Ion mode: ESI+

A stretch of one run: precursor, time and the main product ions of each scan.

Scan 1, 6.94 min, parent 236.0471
97.0035   324
106.9918   462
125.0043   999
137.9461   333
153.9603   509
161.0755   351
176.9765   518
177.0524   564
193.0373   472
234.1517   527

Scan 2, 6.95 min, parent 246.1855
85.0286   999
86.0945   269
86.1040   157
130.0524   120
144.0987   131
156.0953   136
156.1045   118
166.0561   102
187.0970   455
202.1116   199

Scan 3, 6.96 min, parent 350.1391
106.0653   999
114.0012   126
114.0366   77
118.0649   145
160.0424   310
164.0528   128
174.0538   296
192.0481   495
211.0711   101
305.0939   94

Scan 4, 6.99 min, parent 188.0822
82.0720   157
90.9028   163
100.9909   163
116.0602   125
140.0505   114
142.0630   315
165.0301   206
165.0437   119
170.0615   999
186.1178   125

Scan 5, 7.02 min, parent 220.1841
86.9634   160
91.0538   198
116.9674   201
132.9955   156
133.0177   144
133.9897   198
158.9773   144
161.0972   999
162.1010   201
176.9878   220

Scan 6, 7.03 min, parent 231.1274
115.0527   412
143.0751   332
144.0802   200
148.0456   140
158.0980   999
168.0723   242
168.0828   434
173.0991   642
174.0996   170
188.0630   145

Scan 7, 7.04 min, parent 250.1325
84.0473   509
103.0552   805
105.0685   879
122.1003   694
149.0961   462
164.9788   481
175.0800   592
193.0850   999
234.1054   444
234.1181   416

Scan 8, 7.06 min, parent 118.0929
90.9480   999
99.9459   847
111.9819   787
111.9997   696
114.1288   484

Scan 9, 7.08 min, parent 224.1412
91.0534   608
93.0694   455
93.0804   140
119.0645   134
120.0588   136
121.0650   391
163.0401   128
165.0556   999
165.0705   163
166.0549   126

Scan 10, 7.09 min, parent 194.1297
86.0934   71
95.0474   80
105.0648   80
107.0508   524
108.0538   114
129.1027   74
135.0421   999
136.0471   306
171.0270   112
178.0233   78

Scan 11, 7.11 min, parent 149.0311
75.9633   55
90.9028   114
91.0565   999
105.0334   118
110.9105   118
111.0524   114
116.9739   131
121.0393   215
132.1065   114

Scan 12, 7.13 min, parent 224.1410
79.0657   185
91.0543   794
93.0685   756
94.0738   137
103.0535   112
119.0454   207
121.0658   610
163.0386   163
165.0567   999
165.0735   172

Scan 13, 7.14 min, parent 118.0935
113.9702   999

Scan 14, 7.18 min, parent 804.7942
129.1027   721
183.0762   785
186.0887   383
216.0985   379
216.1351   635
313.1864   999
315.1245   371
362.2030   932
384.1564   397
512.2134   453

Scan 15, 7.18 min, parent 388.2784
89.0578   148
104.0485   132
133.0852   703
134.0897   165
149.0205   141
149.0253   129
149.0296   146
177.1093   390
371.2272   999
371.2549   150

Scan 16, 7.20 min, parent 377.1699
145.0735   102
170.0730   94
172.0880   598
173.0868   76
198.0644   320
200.0806   161
216.0780   469
243.0873   999
244.0891   200
359.1384   93

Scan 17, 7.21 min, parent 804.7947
183.0776   965
313.1879   847
338.1875   551
362.2061   971
377.1421   999
429.1768   565
512.2055   586
699.3883   889
748.9221   606
795.4794   620

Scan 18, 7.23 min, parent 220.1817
118.1008   260
125.9152   246
132.9930   246
135.9460   383
147.0916   267
153.9624   390
161.0957   999
164.9709   233
176.9845   780
177.9830   588

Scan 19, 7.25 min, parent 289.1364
155.0748   172
167.0745   351
168.0813   549
170.0973   999
180.0806   549
188.0664   257
216.1004   818
216.1198   226
217.1082   245
272.0882   672

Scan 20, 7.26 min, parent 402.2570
87.0434   343
103.0364   391
133.0878   295
175.0974   313
177.1105   277
200.0834   319
219.1225   301
235.1240   277
332.9499   343
385.2099   999

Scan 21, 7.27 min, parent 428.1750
136.0615   982
167.0776   424
210.0921   831
236.0732   451
236.0899   575
238.0851   999
238.0962   407
239.0874   760
281.0910   911
282.0784   442

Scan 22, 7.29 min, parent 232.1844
105.0720   117
115.0554   205
145.0970   93
162.0309   72
173.0955   999
173.1207   67
174.0963   194
175.0771   195
183.0895   62
215.0851   55

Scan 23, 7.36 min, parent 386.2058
130.0531   272
147.0749   267
171.1064   193
240.1143   999
246.0481   208
255.0202   198
257.1294   262
314.8917   262
321.0170   178
323.1700   232

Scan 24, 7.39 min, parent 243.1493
84.0416   631
86.0969   500
86.1104   237
132.1011   999
159.9719   312
183.1071   393
188.9259   331
193.1117   275
197.1270   543
202.0931   250

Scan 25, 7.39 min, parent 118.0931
74.9871   485
75.0149   400
83.9311   799
89.8796   400
92.0507   799
113.8477   514
113.9637   542
114.0372   999

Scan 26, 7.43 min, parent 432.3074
133.0880   657
133.0977   302
177.1245   329
185.1042   122
189.9677   118
295.1631   128
327.1930   118
398.1433   128
415.2561   999
416.2539   289

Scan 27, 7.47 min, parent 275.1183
117.9611   191
120.9594   191
139.0558   186
148.9896   282
155.0736   324
176.9853   999
176.9961   292
183.0925   266
202.0856   675
221.0124   308

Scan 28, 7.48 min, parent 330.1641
112.1196   246
120.0838   246
139.0721   261
226.0954   253
233.0559   246
244.9160   253
287.2117   253
313.0223   391
313.0340   999
315.0357   261

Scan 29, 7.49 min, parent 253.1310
83.0568   119
84.0503   73
151.0879   613
169.0957   160
180.0614   78
191.0876   88
193.0967   999
194.1016   216
194.1189   84
211.1046   86

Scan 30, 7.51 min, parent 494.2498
116.0164   131
133.1019   303
144.0103   204
162.0208   230
245.1245   320
348.1461   297
365.1702   999
365.2316   189
419.1866   163
494.2555   143

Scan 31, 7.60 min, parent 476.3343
89.0620   227
133.0855   500
177.1123   524
284.2256   83
371.2316   81
415.2643   83
447.7039   83
459.2841   999
459.3351   231
460.2859   443

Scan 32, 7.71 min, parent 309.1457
130.0648   999
132.0361   354
158.0601   650
164.0716   412
176.0683   513
218.0931   317
263.1195   988
264.1184   423
276.1007   449
294.1106   312

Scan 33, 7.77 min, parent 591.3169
86.0968   477
136.0829   513
147.0761   720
193.0963   999
230.0753   522
292.1266   459
314.1029   369
334.2949   369
389.9778   495
583.8781   414

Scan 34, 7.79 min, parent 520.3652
89.0587   165
131.0634   102
133.0836   317
177.1098   296
221.1393   142
441.2556   110
500.7994   129
503.3080   999
504.2833   129
504.3148   496

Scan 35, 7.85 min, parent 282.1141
91.0563   124
103.0546   404
120.0809   999
174.0546   98
190.0851   161
200.0699   503
201.0702   99
218.0797   731
219.0805   99
246.0754   109

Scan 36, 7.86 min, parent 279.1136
120.0826   695
121.0671   264
149.0243   999
149.0292   775
176.9841   695
177.9854   272
201.0428   815
218.0767   340
219.0552   292
279.1163   431

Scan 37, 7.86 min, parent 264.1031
105.0675   509
131.9765   583
149.0262   555
152.0603   314
153.1022   305
172.9495   305
176.9897   999
188.9625   296
208.2280   305
210.1210   342

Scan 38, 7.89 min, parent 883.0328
136.0759   703
158.0901   612
159.0766   622
185.1282   550
186.0850   989
238.1169   907
256.1704   642
282.1369   999
301.1487   591
414.2354   703

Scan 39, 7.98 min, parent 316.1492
105.0726   376
118.0658   348
170.0595   420
180.0714   652
188.0587   355
188.0696   999
205.1019   362
270.1126   362
289.0539   275
314.1694   434

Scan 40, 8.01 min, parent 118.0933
105.0381   999
106.9245   500
113.9767   466
115.0546   966

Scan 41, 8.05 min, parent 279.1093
108.9604   117
136.9548   171
149.0232   999
150.0253   208
158.9731   143
176.9842   186
199.9983   131
219.0567   307
221.0901   115
279.1112   286

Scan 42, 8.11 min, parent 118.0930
87.0433   793
100.0362   620
103.0550   999

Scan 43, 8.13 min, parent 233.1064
106.9878   354
117.0683   375
126.9255   375
133.0494   385
135.9700   343
142.0523   510
146.9950   343
175.0172   500
216.1460   375
233.1036   999

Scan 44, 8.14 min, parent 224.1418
79.0547   56
91.0533   443
93.0722   343
105.0506   79
120.0550   136
121.0640   270
163.0339   54
165.0534   999
166.0627   90
169.0262   54

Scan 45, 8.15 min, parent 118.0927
88.0431   654
97.9905   999
104.9502   527
114.0405   563
115.9546   436

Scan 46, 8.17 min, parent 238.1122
116.0667   321
122.9983   303
131.9710   357
132.0396   410
154.0679   419
162.9636   330
167.0760   553
181.0877   339
208.0777   357
210.1037   999

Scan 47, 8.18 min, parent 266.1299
92.0477   324
115.0530   370
119.0595   383
120.0432   474
120.0672   357
130.0492   409
132.0660   357
135.0558   402
137.0467   389
137.0706   999

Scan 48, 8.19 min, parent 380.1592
130.0480   151
135.0805   157
167.0735   375
193.0735   203
197.1273   258
223.0816   215
238.0963   999
255.0784   476
296.9124   166
360.1164   151

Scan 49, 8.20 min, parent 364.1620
92.0521   168
120.0468   168
132.0783   195
165.0495   179
166.0658   189
167.0732   405
223.0801   258
244.1092   200
255.0792   999
364.1584   547

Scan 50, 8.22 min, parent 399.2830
84.0456   214
109.0733   117
114.0216   117
134.0525   119
184.0718   999
195.0932   161
236.0896   117
255.0805   157
266.1126   247
269.1045   159

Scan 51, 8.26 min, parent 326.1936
178.0747   282
198.0018   398
221.0974   572
221.1012   767
249.0903   999
249.1026   478
265.0829   420
267.0979   478
267.1494   340
324.1587   500

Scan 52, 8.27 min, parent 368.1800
138.0557   172
165.0701   221
171.0282   162
222.0896   999
223.1333   162
239.1157   256
260.1401   241
289.9942   162
290.8681   177
315.1877   157

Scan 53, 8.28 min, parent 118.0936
96.0349   815
98.9140   342
102.0551   999
102.9043   315
110.0030   578
115.0530   683

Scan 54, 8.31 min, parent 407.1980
140.0490   149
141.0582   336
144.0388   111
167.0695   99
206.0950   165
232.0949   133
233.1077   272
261.1023   999
262.1108   224
278.1327   125

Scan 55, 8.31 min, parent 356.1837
91.0539   999
94.0648   219
109.0721   225
120.0401   250
137.0664   250
182.1012   268
195.1218   250
199.1224   335
199.9616   225
336.1333   238

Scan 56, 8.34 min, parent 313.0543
154.1305   444
163.1160   430
176.9708   444
179.1708   514
180.0702   777
186.9331   444
209.1169   416
253.0908   999
259.0626   749
275.1399   444

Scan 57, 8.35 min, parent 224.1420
89.0377   100
90.0433   102
91.0529   382
91.0655   116
93.0697   500
95.0443   66
118.0509   55
121.0654   366
165.0556   999
166.0610   123

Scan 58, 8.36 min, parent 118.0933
80.1076   382
102.0566   999
105.0381   853
113.9653   735

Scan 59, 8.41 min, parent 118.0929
72.9360   999
101.9778   406
113.9734   749

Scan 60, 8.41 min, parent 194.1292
89.0407   302
105.0704   412
107.0499   470
107.0591   180
134.0667   221
135.0439   999
135.0736   197
153.9565   279
170.9782   163
190.9605   209

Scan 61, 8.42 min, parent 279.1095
128.0583   180
149.0222   999
149.0343   275
153.9548   313
154.0792   159
176.9840   421
179.0016   167
183.0360   155
202.9971   169
219.0565   618

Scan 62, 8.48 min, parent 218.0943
100.9662   290
130.9967   316
132.9965   999
136.9541   418
149.9837   529
152.1527   265
153.9519   265
166.9686   265
176.9824   939
177.0074   282

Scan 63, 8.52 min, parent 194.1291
91.0516   128
103.0597   117
104.0551   128
104.0941   110
105.0698   341
107.0488   544
133.0656   338
135.0443   999
136.0485   210
192.1321   121

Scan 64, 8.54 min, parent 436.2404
162.0209   645
177.0441   160
204.1408   267
207.0467   154
272.1266   244
289.1546   411
290.1413   802
307.1664   999
361.1767   220
361.1923   291

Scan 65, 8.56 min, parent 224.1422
91.0537   999
92.0550   149
92.0641   146
93.0692   878
103.0555   160
119.0476   132
121.0645   471
121.0824   190
165.0560   911
222.1112   149

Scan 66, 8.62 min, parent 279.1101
135.9459   200
149.0204   999
153.9736   233
167.0340   236
176.9861   823
177.0034   184
200.0003   246
201.0436   403
219.0543   662
261.1608   187

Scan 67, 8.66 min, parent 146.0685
84.9593   120
91.0556   366
103.9536   120
115.0497   126
118.0655   999
118.0811   513
118.9474   147
121.9630   333
135.0522   158
139.9888   153

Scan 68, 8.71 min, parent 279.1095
149.0245   999
149.0493   271
151.0291   260
173.0534   248
176.9827   892
183.0393   291
194.9969   315
201.0442   488
215.0231   287
219.0530   358

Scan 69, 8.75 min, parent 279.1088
121.0494   127
130.9845   120
149.0220   999
176.9835   577
177.9946   133
179.0014   247
194.9953   148
205.0114   118
215.0234   112
219.0559   321

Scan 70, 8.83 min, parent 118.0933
81.0351   518
90.9596   426
100.0758   999
113.9636   352

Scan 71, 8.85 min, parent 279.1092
128.0607   224
149.0236   999
173.0553   232
176.9832   850
179.0023   409
197.0056   492
201.0464   606
205.0186   267
219.0545   652
220.0604   362

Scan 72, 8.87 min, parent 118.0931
70.9275   437
88.9373   906
102.0504   593
110.9588   999
113.1219   468

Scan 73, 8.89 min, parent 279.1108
91.0534   150
95.0058   180
149.0234   999
153.0714   153
153.9549   489
173.0481   169
176.9823   291
176.9946   255
201.0445   225
219.0552   447

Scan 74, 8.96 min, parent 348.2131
118.0642   163
132.0448   95
146.0623   334
158.0944   96
174.1266   193
184.1141   96
202.1223   999
203.1282   280
204.1303   159
219.1492   150

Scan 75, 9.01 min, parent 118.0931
90.9421   774
92.0506   924
96.0424   999
105.0365   899
106.9514   774
113.9620   450

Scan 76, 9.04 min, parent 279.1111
149.0236   999
171.0341   148
173.0490   354
176.9875   359
177.9777   222
194.9965   217
199.9953   140
202.9993   143
219.0733   309
238.0493   148

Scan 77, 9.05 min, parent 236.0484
106.9937   292
125.0027   739
144.9679   309
153.9500   406
167.0616   317
175.0178   715
176.9848   999
177.0460   503
193.0263   585
218.0596   463

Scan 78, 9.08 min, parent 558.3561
143.0249   230
169.0637   166
169.0728   133
201.0919   499
496.3199   355
496.3431   191
514.3286   999
514.3534   402
515.3311   216
516.3308   181

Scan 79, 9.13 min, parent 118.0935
78.9309   235
98.8987   353
104.9628   338
105.0400   999

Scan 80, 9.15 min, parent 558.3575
143.0295   200
168.0569   166
183.0860   302
184.0891   183
201.0945   524
496.3045   361
496.3291   566
497.3265   255
514.3282   999
515.3431   169

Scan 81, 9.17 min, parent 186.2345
116.9746   486
126.9703   238
130.1568   999
132.9717   266
148.9633   257
151.9998   293
164.0441   229
164.9806   284
168.1396   257
183.0169   257

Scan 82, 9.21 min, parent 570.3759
184.0743   999
185.0756   161
196.1227   78
351.2524   295
369.2715   105
406.2215   71
518.2543   106
534.3170   86
552.3307   101
554.8931   78

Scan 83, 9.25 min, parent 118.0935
105.0373   999
110.9958   442

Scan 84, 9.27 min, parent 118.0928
102.0535   755
105.0239   999
105.0381   755
107.0179   710

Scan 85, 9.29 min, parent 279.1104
136.9521   299
149.0231   999
153.9567   279
173.0506   157
176.9864   322
178.9972   178
184.0898   306
201.0430   289
202.1009   231
219.0560   306

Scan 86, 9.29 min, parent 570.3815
86.0961   72
184.0722   999
185.0762   115
229.1438   88
337.0545   63
452.2505   68
454.1683   90
507.8087   65
522.1662   69
552.3299   234

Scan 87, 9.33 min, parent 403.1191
154.0878   616
176.0251   430
295.0893   743
296.0844   685
313.1019   999
334.8939   441
345.0863   500
358.8857   488
385.0836   685
403.1205   662

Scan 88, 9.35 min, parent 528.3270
238.1829   490
269.1742   699
370.1567   999
392.1708   563
392.1925   581
410.1996   818
415.8897   608
431.2312   527
467.8480   536
492.2755   836

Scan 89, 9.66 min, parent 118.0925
83.9408   148
96.0093   314
99.9458   259
101.9468   231
105.0397   999
109.9371   157
110.0640   324
113.9718   333
118.0964   999

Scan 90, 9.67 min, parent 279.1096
118.9440   246
143.0270   372
149.0216   959
176.9729   398
176.9868   999
177.9789   256
178.9982   302
201.0603   259
219.0585   568
219.0673   448

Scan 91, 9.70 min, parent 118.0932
97.9556   351
99.9474   330
100.9631   234
114.0404   404
115.0546   276
118.0959   999

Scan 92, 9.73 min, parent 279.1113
149.0236   977
150.0276   557
153.9591   336
176.9829   783
178.9924   341
194.9953   378
203.0083   285
215.0184   281
219.0577   999
246.0903   355

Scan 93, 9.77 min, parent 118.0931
87.0033   965
99.9489   965
103.0565   533
105.0459   732
114.0453   999

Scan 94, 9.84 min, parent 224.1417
79.0536   142
91.0539   969
91.0641   211
93.0693   498
93.0797   249
119.0487   331
121.0643   442
165.0577   999
165.0877   150
184.9551   155

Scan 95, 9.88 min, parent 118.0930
95.0040   155
95.9643   133
96.0378   488
111.9559   300
111.9883   333
113.9629   999

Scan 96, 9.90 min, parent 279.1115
136.9553   507
148.9847   314
149.0238   999
176.9862   638
177.9812   507
178.9951   450
201.0463   371
203.0024   680
219.0555   607
238.0464   429

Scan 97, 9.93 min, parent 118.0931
74.9380   777
85.9726   333
91.0560   722
93.9594   638
96.0093   971
105.0365   999
111.9672   722
114.0437   916

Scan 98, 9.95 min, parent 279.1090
136.9523   290
149.0242   999
153.9550   445
158.9756   197
176.9818   541
179.0002   187
194.9916   153
201.0444   445
205.0152   155
219.0555   694

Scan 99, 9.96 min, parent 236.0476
117.0689   464
125.0081   437
149.0025   303
149.9842   589
176.9825   981
176.9893   999
177.0545   437
193.0369   410
207.9859   446
234.1694   312

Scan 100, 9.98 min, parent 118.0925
87.0005   999
100.0760   736
107.8509   947
108.0370   815
112.0434   710
115.9595   736

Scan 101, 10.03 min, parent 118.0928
76.9255   500
78.0548   333
88.9329   547
90.0320   357
94.9443   594
104.9973   428
105.0067   476
105.0365   927
108.0067   999
113.9587   737

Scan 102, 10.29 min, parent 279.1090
135.9476   166
149.0259   999
158.9812   292
173.0520   267
176.9832   816
177.9772   352
178.9864   175
178.9967   298
201.0470   240
219.0566   426

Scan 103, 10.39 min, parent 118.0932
71.9288   371
77.0773   209
84.9678   258
88.0445   419
105.0380   387
113.9619   951
114.0400   999
115.9611   338

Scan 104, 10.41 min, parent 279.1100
149.0238   999
153.9553   415
163.9693   256
176.9846   606
177.9792   272
178.9986   378
194.9981   293
201.0415   240
203.0041   300
219.0471   243

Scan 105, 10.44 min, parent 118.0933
72.9359   821
91.0589   821
96.0093   999
106.9418   928
113.9652   856
114.0437   999

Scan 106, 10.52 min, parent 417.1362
179.0472   464
226.8972   517
273.0717   339
295.0865   999
308.9166   330
313.1051   419
345.0914   642
385.0869   339
385.1024   526
399.0948   598

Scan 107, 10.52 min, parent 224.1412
79.0559   140
91.0544   776
93.0701   639
103.0537   205
105.0459   110
119.0481   191
121.0632   320
122.0686   162
165.0556   999
222.1102   234

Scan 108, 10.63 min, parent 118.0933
87.0062   599
87.0319   571
91.0531   999
105.1353   685
113.9603   628
114.0420   914

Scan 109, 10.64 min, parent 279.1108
149.0222   450
149.0353   214
153.9553   364
176.9834   999
176.9986   344
177.9755   197
219.0416   216
219.0542   233
219.0607   275
238.0505   225

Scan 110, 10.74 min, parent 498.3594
109.1014   102
177.1154   66
199.1329   999
199.1532   81
199.1669   71
200.1352   166
243.1555   74
331.2071   110
375.2419   58
463.2881   119

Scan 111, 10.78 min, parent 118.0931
99.9519   999

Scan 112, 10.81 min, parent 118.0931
72.9385   368
76.9322   421
92.0447   245
96.9672   999
100.1219   368
102.0535   491
104.1004   298
114.0404   508
114.0796   403

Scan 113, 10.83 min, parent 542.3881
89.0586   51
109.1007   136
199.1329   999
199.1567   109
200.1398   191
302.8082   40
331.2105   78
486.8721   40
507.3046   182
507.3176   168

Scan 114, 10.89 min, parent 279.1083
135.9468   218
149.0229   521
171.0352   302
176.9842   999
179.0029   350
194.9847   252
194.9968   210
201.0426   230
203.0025   213
219.0546   450

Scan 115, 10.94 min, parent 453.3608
77.0343   428
143.9724   428
150.0827   441
160.0860   441
212.1249   428
290.9150   467
346.0594   428
369.9551   467
436.2786   480
436.3082   999

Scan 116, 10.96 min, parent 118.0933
87.9066   749
90.9027   500
90.9508   531
105.0475   999
108.0370   937
110.9910   656
113.9620   469

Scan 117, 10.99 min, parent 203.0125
84.9589   999
131.9604   155
131.9938   172
132.9698   274
132.9911   244
133.9762   166
158.0626   149
165.0356   244
176.9809   363
176.9897   238

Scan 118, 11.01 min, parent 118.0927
99.9428   777
104.8624   888
105.0208   638
107.0178   888
108.9570   833
113.9652   999
115.9990   666
